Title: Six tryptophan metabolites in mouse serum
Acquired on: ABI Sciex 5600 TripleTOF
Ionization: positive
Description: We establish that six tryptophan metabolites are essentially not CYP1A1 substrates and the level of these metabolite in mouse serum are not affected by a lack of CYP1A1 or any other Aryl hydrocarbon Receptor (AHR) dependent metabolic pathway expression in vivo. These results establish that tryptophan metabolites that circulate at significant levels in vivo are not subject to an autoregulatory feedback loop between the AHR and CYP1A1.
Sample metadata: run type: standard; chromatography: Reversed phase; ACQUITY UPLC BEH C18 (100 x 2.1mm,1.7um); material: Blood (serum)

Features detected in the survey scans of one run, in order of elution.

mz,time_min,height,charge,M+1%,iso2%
167.9154,9.50,2.0e2,-,-,-
358.2003,9.50,1.8e2,-,-,-
253.9078,9.50,1.7e2,-,-,-
241.1029,9.50,1.6e2,-,-,-
361.2343,9.50,1.6e2,-,-,-
181.0839,9.50,1.3e2,-,-,-
279.1207,9.50,1.1e2,-,-,-
77.3429,9.50,1.0e2,-,-,-
327.0781,9.50,7.6e1,-,-,-
208.9435,9.54,3.6e2,-,-,-
315.1774,9.54,2.2e2,-,-,-
293.8558,9.54,1.9e2,-,-,-
237.1129,9.54,1.7e2,-,-,-
301.1408,9.54,1.7e2,-,-,-
371.0982,9.54,1.5e2,-,-,-
303.8837,9.54,1.2e2,-,-,-
359.2045,9.54,1.0e2,-,-,-
321.1703,9.54,9.3e1,-,-,-
307.1868,9.54,8.9e1,-,-,-
536.1643,9.54,8.8e1,-,-,-
185.9251,9.54,8.6e1,-,-,-
241.2521,9.54,8.4e1,-,-,-
249.1103,9.54,8.2e1,-,-,-
148.9324,9.54,7.7e1,-,-,-
834.6118,9.54,7.3e1,-,-,-
265.1039,9.54,6.9e1,-,-,-
353.8612,9.54,6.4e1,-,-,-
139.9635,9.54,5.0e1,-,-,-
236.9384,9.58,2.6e2,-,-,-
356.2799,9.58,1.9e2,-,-,-
519.1371,9.58,1.3e2,-,-,-
123.0991,9.58,1.3e2,-,-,-
253.1045,9.58,1.2e2,-,-,-
193.1212,9.58,1.0e2,-,-,-
239.1242,9.58,1.0e2,-,-,-
295.1505,9.58,9.2e1,-,-,-
377.0907,9.58,8.3e1,-,-,-
502.2919,9.58,8.1e1,-,-,-
138.9766,9.58,7.6e1,-,-,-
386.1520,9.58,7.4e1,-,-,-
261.1112,9.58,7.0e1,-,-,-
223.0628,9.58,5.0e1,-,-,-
393.2994,9.63,1.2e2,-,-,-
110.0075,9.63,3.6e1,-,-,-
285.1311,9.67,1.0e2,-,-,-
262.8594,9.67,5.2e1,-,-,-
183.1016,9.67,3.5e1,-,-,-
128.9695,9.71,1.4e2,-,-,-
397.1829,9.71,1.0e2,-,-,-
52.0053,9.71,4.7e1,-,-,-
235.0948,9.71,4.5e1,-,-,-
145.9291,9.76,2.9e2,-,-,-
323.1519,9.76,2.4e2,-,-,-
353.1547,9.76,2.3e2,-,-,-
263.8977,9.76,2.1e2,-,-,-
159.9628,9.76,2.0e2,-,-,-
305.1599,9.76,1.6e2,-,-,-
279.1614,9.76,1.4e2,-,-,-
204.0996,9.76,1.4e2,-,-,-
195.1004,9.76,1.3e2,-,-,-
238.1769,9.76,1.3e2,-,-,-
145.9536,9.76,1.2e2,-,-,-
306.8943,9.76,1.0e2,-,-,-
221.1541,9.76,8.6e1,-,-,-
251.1648,9.76,7.6e1,-,-,-
369.1929,9.76,7.4e1,-,-,-
197.0773,9.76,5.4e1,-,-,-
301.1607,9.76,5.0e1,-,-,-
277.1035,9.80,1.8e2,-,-,-
809.5829,9.80,1.6e2,-,-,-
275.1619,9.80,1.6e2,-,-,-
261.1282,9.80,1.6e2,-,-,-
329.1598,9.80,1.4e2,-,-,-
363.0756,9.80,1.3e2,-,-,-
119.0879,9.80,1.2e2,-,-,-
437.2357,9.80,1.0e2,-,-,-
167.1060,9.80,9.4e1,-,-,-
62.8657,9.80,9.3e1,-,-,-
351.1017,9.80,9.0e1,-,-,-
141.0911,9.80,6.7e1,-,-,-
178.1214,9.80,5.4e1,-,-,-
56.9648,9.80,4.9e1,-,-,-
191.0677,9.80,4.4e1,-,-,-
327.1399,9.84,6.8e1,-,-,-
281.1353,9.84,4.0e1,-,-,-
389.2507,9.89,5.6e2,-,-,-
314.1464,9.89,6.3e1,-,-,-
139.0751,9.89,3.8e1,-,-,-
191.1272,9.93,5.4e2,-,-,-
262.0499,9.93,2.3e2,-,-,-
73.0281,9.93,1.9e2,-,-,-
313.0944,9.93,1.4e2,-,-,-
275.8881,9.93,1.3e2,-,-,-
257.1473,9.93,1.2e2,-,-,-
812.6007,9.93,9.2e1,-,-,-
252.1575,9.93,7.6e1,-,-,-
309.1677,9.93,7.1e1,-,-,-
327.0787,9.93,7.1e1,-,-,-
229.1396,9.93,6.4e1,-,-,-
123.9649,9.93,4.9e1,-,-,-
197.0805,9.93,4.7e1,-,-,-
403.1864,9.97,2.9e2,-,-,-
392.2884,9.97,2.7e2,-,-,-
233.1513,9.97,1.9e2,-,-,-
355.1081,9.97,1.6e2,-,-,-
331.2081,9.97,1.4e2,-,-,-
761.5815,9.97,1.3e2,-,-,-
223.1327,9.97,1.0e2,-,-,-
121.0643,9.97,8.3e1,-,-,-
273.1686,9.97,7.9e1,-,-,-
87.9360,9.97,6.8e1,-,-,-
179.0680,9.97,5.8e1,-,-,-
157.1210,9.97,5.8e1,-,-,-
425.1675,10.02,3.6e2,-,-,-
241.1070,10.02,9.4e1,-,-,-
157.9663,10.02,4.3e1,-,-,-
345.1433,10.06,1.2e2,-,-,-
109.1000,10.06,1.1e2,-,-,-
165.0898,10.06,7.0e1,-,-,-
115.9390,10.06,4.7e1,-,-,-
88.0750,10.06,3.8e1,-,-,-
341.0943,10.10,2.5e2,-,-,-
153.1264,10.10,7.0e1,-,-,-
285.8803,10.10,7.0e1,-,-,-
249.1073,10.10,6.7e1,-,-,-
225.1480,10.10,6.3e1,-,-,-
542.2461,10.15,1.1e2,-,-,-
285.1298,10.15,9.8e1,-,-,-
348.8863,10.15,8.7e1,-,-,-
193.1587,10.15,8.2e1,-,-,-
371.0972,10.15,8.1e1,-,-,-
55.0079,10.19,2.0e2,-,-,-
309.1313,10.19,1.8e2,-,-,-
366.1385,10.19,1.6e2,-,-,-
365.1976,10.19,9.9e1,-,-,-
195.1355,10.19,8.9e1,-,-,-
193.1210,10.19,8.9e1,-,-,-
426.1733,10.19,8.3e1,-,-,-
393.2073,10.19,7.8e1,-,-,-
191.9342,10.19,7.8e1,-,-,-
153.0900,10.19,4.6e1,-,-,-
184.8857,10.19,4.5e1,-,-,-
114.0907,10.19,4.3e1,-,-,-
277.1403,10.23,1.5e2,-,-,-
293.8577,10.23,1.2e2,-,-,-
291.1557,10.23,1.1e2,-,-,-
133.9286,10.23,1.1e2,-,-,-
141.0708,10.23,1.0e2,-,-,-
293.1723,10.23,8.8e1,-,-,-
157.0840,10.23,6.7e1,-,-,-
782.5706,10.23,5.4e1,-,-,-
205.0854,10.28,8.4e1,-,-,-
323.1835,10.28,6.1e1,-,-,-
227.1248,10.28,5.5e1,-,-,-
325.1633,10.32,7.6e1,-,-,-
236.1623,10.36,3.8e2,1,24,-
214.1800,10.36,2.2e2,-,-,-
251.1608,10.36,6.1e1,-,-,-
144.0639,10.36,5.1e1,-,-,-
788.5966,10.40,2.5e2,-,-,-
279.0936,10.40,1.9e2,-,-,-
229.1427,10.40,1.8e2,-,-,-
332.0934,10.40,1.4e2,-,-,-
258.8856,10.40,1.4e2,-,-,-
123.0797,10.40,1.3e2,-,-,-
129.0528,10.40,1.3e2,-,-,-
67.0224,10.40,1.0e2,-,-,-
56.1550,10.40,1.0e2,-,-,-
657.2330,10.40,9.3e1,-,-,-
610.1842,10.40,8.9e1,-,-,-
568.3386,10.40,8.6e1,-,-,-
227.1282,10.40,8.2e1,-,-,-
197.4986,10.40,5.7e1,-,-,-
834.5941,10.45,2.6e2,-,-,-
241.8837,10.45,1.6e2,-,-,-
241.1037,10.45,1.5e2,-,-,-
301.1622,10.45,1.4e2,-,-,-
101.9637,10.45,1.3e2,-,-,-
139.1116,10.45,1.2e2,-,-,-
135.9269,10.45,1.2e2,-,-,-
253.1406,10.45,1.0e2,-,-,-
356.2757,10.45,8.5e1,-,-,-
273.1654,10.45,6.7e1,-,-,-
56.0493,10.45,5.7e1,-,-,-
94.9650,10.45,3.6e1,-,-,-
213.1448,10.49,9.8e2,-,-,-
761.5833,10.49,1.9e2,-,-,-
179.1042,10.49,1.6e2,-,-,-
131.9669,10.49,1.0e2,-,-,-
225.9116,10.49,9.2e1,-,-,-
125.9857,10.49,8.8e1,-,-,-
136.0610,10.49,7.9e1,-,-,-
69.0101,10.49,6.0e1,-,-,-
219.1762,10.49,5.7e1,-,-,-
172.9765,10.49,5.3e1,-,-,-
811.6034,10.53,2.2e2,-,-,-
53.8438,10.53,1.1e2,-,-,-
226.9505,10.53,4.1e1,-,-,-
145.9540,10.58,1.3e2,-,-,-
140.9943,10.58,1.0e2,-,-,-
212.8813,10.58,9.6e1,-,-,-
235.1306,10.58,8.7e1,-,-,-
524.3710,10.58,8.4e1,-,-,-
256.0765,10.58,8.2e1,-,-,-
481.2638,10.58,8.1e1,-,-,-
457.2707,10.58,7.8e1,-,-,-
436.3398,10.58,6.9e1,-,-,-
221.1171,10.58,6.3e1,-,-,-
235.1687,10.62,6.8e1,-,-,-
293.1365,10.62,5.1e1,-,-,-
177.0534,10.62,4.3e1,-,-,-
285.1299,10.66,8.0e1,-,-,-
193.1223,10.66,8.0e1,-,-,-
311.1470,10.66,6.3e1,-,-,-
191.1284,10.66,5.8e1,-,-,-
415.2656,10.66,5.2e1,-,-,-
209.9440,10.66,4.7e1,-,-,-
836.6184,10.66,3.7e1,-,-,-
116.1059,10.66,3.5e1,-,-,-
227.1252,10.71,4.9e2,-,-,-
215.0891,10.71,5.7e1,-,-,-
503.2981,10.75,1.0e2,-,-,-
279.1581,10.75,9.8e1,-,-,-
301.0740,10.75,8.3e1,-,-,-
239.1244,10.75,5.4e1,-,-,-
233.0794,10.75,4.5e1,-,-,-
123.9666,10.75,4.3e1,-,-,-
261.1103,10.79,3.6e2,1,23,-
762.5894,10.79,5.5e1,-,-,-
121.0649,10.79,3.1e1,-,-,-
305.1588,10.84,1.0e2,-,-,-
476.3049,10.84,5.2e1,-,-,-
185.9222,10.84,5.1e1,-,-,-
417.2088,10.84,4.6e1,-,-,-
295.1515,10.88,9.3e1,-,-,-
347.1793,10.88,8.7e1,-,-,-
245.8859,10.88,7.3e1,-,-,-
281.1357,10.88,6.2e1,-,-,-
102.0898,10.88,4.4e1,-,-,-
151.0754,10.88,4.4e1,-,-,-
193.1577,10.92,2.2e2,-,-,-
519.1370,10.92,6.4e1,-,-,-
393.2071,10.97,2.1e2,-,-,-
412.7733,10.97,1.5e2,-,-,-
255.0582,10.97,1.2e2,-,-,-
359.2048,10.97,1.0e2,-,-,-
274.0898,10.97,9.2e1,-,-,-
219.1740,10.97,6.2e1,-,-,-
61.0074,10.97,5.8e1,-,-,-
373.2187,11.01,4.1e2,1,32,-
812.6037,11.01,3.3e2,-,-,-
71.9287,11.01,2.6e2,-,-,-
261.1279,11.01,1.7e2,-,-,-
309.1317,11.01,1.7e2,-,-,-
116.0699,11.01,1.5e2,-,-,-
536.1634,11.01,1.5e2,-,-,-
171.0980,11.01,1.3e2,-,-,-
286.9197,11.01,1.1e2,-,-,-
309.1684,11.01,9.3e1,-,-,-
69.0441,11.01,8.8e1,-,-,-
225.9144,11.01,8.0e1,-,-,-
115.9390,11.01,6.0e1,-,-,-
77.3429,11.01,4.2e1,-,-,-
761.5870,11.05,3.5e2,-,-,-
413.2663,11.05,3.2e2,1,31,-
149.0231,11.05,3.1e2,-,-,-
331.2109,11.05,2.4e2,-,-,-
245.0789,11.05,2.3e2,-,-,-
315.1783,11.05,2.3e2,-,-,-
395.1711,11.05,2.2e2,-,-,-
332.0960,11.05,1.4e2,-,-,-
349.1831,11.05,1.4e2,-,-,-
527.2982,11.05,1.4e2,-,-,-
97.9674,11.05,1.3e2,-,-,-
171.9915,11.05,1.3e2,-,-,-
313.9047,11.05,1.2e2,-,-,-
323.1831,11.05,1.1e2,-,-,-
223.9893,11.05,8.5e1,-,-,-
109.1006,11.05,7.8e1,-,-,-
179.1069,11.05,6.9e1,-,-,-
157.9670,11.05,4.9e1,-,-,-
59.0486,11.05,4.7e1,-,-,-
117.9340,11.10,3.5e2,-,-,-
329.1579,11.10,2.8e2,-,-,-
341.0924,11.10,2.3e2,-,-,-
502.2888,11.10,2.3e2,-,-,-
356.2803,11.10,1.9e2,-,-,-
336.1296,11.10,1.8e2,-,-,-
310.1119,11.10,1.6e2,-,-,-
209.1154,11.10,1.1e2,-,-,-
657.2329,11.10,1.0e2,-,-,-
137.9624,11.10,9.9e1,-,-,-
160.9615,11.10,7.4e1,-,-,-
164.1429,11.10,7.2e1,-,-,-
178.1219,11.10,6.6e1,-,-,-
271.0923,11.14,4.9e2,-,-,-
447.2921,11.14,3.0e2,-,-,-
481.2627,11.14,2.6e2,-,-,-
329.1544,11.14,2.5e2,-,-,-
371.3141,11.14,1.8e2,-,-,-
154.9667,11.14,1.5e2,-,-,-
355.1100,11.14,1.2e2,-,-,-
98.9967,11.14,1.1e2,-,-,-
138.9781,11.14,1.0e2,-,-,-
249.1111,11.14,9.9e1,-,-,-
233.0775,11.14,8.5e1,-,-,-
134.0818,11.14,8.3e1,-,-,-
209.1536,11.14,8.0e1,-,-,-
144.0647,11.14,5.0e1,-,-,-
263.1619,11.18,6.5e1,-,-,-
184.0577,11.22,2.0e2,-,-,-
305.1590,11.22,1.8e2,-,-,-
293.8558,11.22,1.6e2,-,-,-
251.1260,11.22,1.1e2,-,-,-
369.1894,11.22,1.0e2,-,-,-
157.0833,11.22,9.3e1,-,-,-
343.1719,11.22,8.2e1,-,-,-
155.0026,11.22,7.5e1,-,-,-
179.0671,11.22,6.4e1,-,-,-
235.0985,11.22,5.6e1,-,-,-
266.1715,11.27,3.4e2,-,-,-
257.1476,11.27,2.8e2,-,-,-
275.8915,11.27,2.5e2,-,-,-
275.1621,11.27,2.0e2,-,-,-
131.9302,11.27,1.5e2,-,-,-
131.9682,11.27,1.5e2,-,-,-
204.1002,11.27,1.3e2,-,-,-
177.0912,11.27,1.1e2,-,-,-
193.0827,11.27,1.1e2,-,-,-
227.1271,11.27,1.1e2,-,-,-
192.1386,11.27,1.0e2,-,-,-
191.9361,11.27,9.4e1,-,-,-
331.2067,11.27,7.9e1,-,-,-
110.0087,11.27,6.6e1,-,-,-
520.3385,11.31,3.4e2,-,-,-
393.2948,11.31,2.2e2,-,-,-
301.1420,11.31,2.2e2,-,-,-
358.2011,11.31,2.1e2,-,-,-
366.1376,11.31,2.0e2,-,-,-
119.0852,11.31,2.0e2,-,-,-
110.9594,11.31,1.5e2,-,-,-
114.0909,11.31,1.3e2,-,-,-
219.1016,11.31,1.2e2,-,-,-
281.1726,11.31,1.2e2,-,-,-
129.0516,11.31,1.2e2,-,-,-
331.8833,11.31,1.1e2,-,-,-
207.1356,11.31,1.1e2,-,-,-
285.8796,11.31,9.7e1,-,-,-
80.0497,11.31,8.9e1,-,-,-
127.9596,11.31,8.3e1,-,-,-
226.9498,11.31,6.3e1,-,-,-
167.1070,11.31,4.1e1,-,-,-
128.9506,11.40,2.7e2,-,-,-
370.8358,11.40,7.4e1,-,-,-
401.2164,11.40,6.7e1,-,-,-
91.0542,11.40,4.5e1,-,-,-
399.2003,11.44,9.0e1,-,-,-
333.2051,11.44,5.8e1,-,-,-
348.8877,11.44,5.4e1,-,-,-
357.1896,11.44,4.0e1,-,-,-
55.9340,11.48,1.6e2,-,-,-
371.0982,11.48,1.3e2,-,-,-
293.1699,11.48,5.0e1,-,-,-
214.1810,11.48,4.9e1,-,-,-
136.0609,11.48,4.7e1,-,-,-
195.1009,11.53,1.5e2,-,-,-
257.1425,11.53,1.0e2,-,-,-
215.0886,11.53,6.6e1,-,-,-
83.9404,11.53,5.8e1,-,-,-
519.1367,11.53,4.5e1,-,-,-
69.0120,11.53,3.6e1,-,-,-
96.9604,11.57,4.3e2,-,-,-
521.3424,11.57,1.1e2,-,-,-
140.9604,11.57,4.4e1,-,-,-
186.9558,11.61,3.1e2,-,-,-
273.2549,11.61,2.1e2,-,-,-
303.8847,11.61,1.4e2,-,-,-
108.9608,11.61,7.3e1,-,-,-
169.0850,11.61,6.5e1,-,-,-
292.1024,11.61,6.3e1,-,-,-
74.0594,11.61,3.8e1,-,-,-
217.8594,11.61,3.8e1,-,-,-
268.1878,11.66,2.7e2,-,-,-
211.1687,11.66,2.0e2,-,-,-
258.8865,11.66,1.3e2,-,-,-
175.1482,11.66,9.9e1,-,-,-
132.9619,11.66,4.2e1,-,-,-
158.1537,11.70,8.4e2,-,-,-
542.3216,11.70,1.2e2,-,-,-
266.1513,11.70,1.1e2,-,-,-
349.1991,11.70,1.0e2,-,-,-
447.2901,11.70,9.4e1,-,-,-
154.9658,11.70,6.0e1,-,-,-
195.1200,11.70,4.6e1,-,-,-
199.1688,11.70,4.5e1,-,-,-
141.0901,11.70,4.3e1,-,-,-
121.0643,11.70,3.9e1,-,-,-
261.1307,11.74,2.3e2,-,-,-
56.0114,11.74,2.1e2,-,-,-
221.1543,11.74,1.8e2,-,-,-
